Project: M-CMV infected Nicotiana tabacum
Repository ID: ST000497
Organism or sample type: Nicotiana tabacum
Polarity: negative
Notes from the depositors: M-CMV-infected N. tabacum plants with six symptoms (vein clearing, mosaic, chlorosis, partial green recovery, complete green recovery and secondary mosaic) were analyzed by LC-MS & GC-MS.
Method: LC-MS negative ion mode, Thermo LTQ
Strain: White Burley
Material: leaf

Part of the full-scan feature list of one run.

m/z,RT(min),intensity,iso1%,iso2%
86.3,0.07,1.4e3,-,-
178.3,0.07,7.0e2,-,-
244.8,0.22,6.9e2,-,-
382.6,0.55,4.5e3,-,-
405.0,0.55,3.6e3,-,-
407.1,0.55,3.0e3,-,-
613.0,0.55,1.3e3,-,-
85.1,0.55,1.3e3,-,-
410.0,0.55,5.9e2,-,-
408.1,0.56,1.5e3,-,-
638.3,0.56,1.2e3,20,-
579.1,0.58,6.5e2,-,-
319.0,0.59,2.4e3,-,-
390.2,0.59,3.0e3,-,-
364.7,0.59,2.7e3,-,-
398.0,0.59,2.4e3,-,-
86.3,0.59,1.7e3,-,-
305.1,0.60,3.3e3,-,-
243.0,0.60,3.3e3,-,-
300.2,0.60,3.0e3,-,-
110.4,0.60,2.0e3,-,-
495.7,0.60,8.4e2,-,-
351.1,0.61,3.5e3,-,-
188.1,0.61,2.6e3,-,-
88.3,0.61,2.1e3,-,-
159.0,0.61,1.0e3,-,-
142.1,0.61,4.9e3,-,-
409.0,0.61,4.2e3,-,-
394.9,0.61,3.6e3,-,-
281.1,0.61,2.8e3,-,-
253.1,0.62,4.9e3,-,-
241.0,0.62,4.6e3,-,-
229.1,0.62,4.6e3,-,-
386.9,0.62,4.5e3,-,-
444.0,0.62,4.1e3,-,-
524.8,0.62,3.1e3,-,-
353.0,0.62,2.7e3,-,-
421.0,0.62,2.7e3,-,-
282.1,0.62,2.6e3,-,-
520.9,0.62,2.5e3,-,-
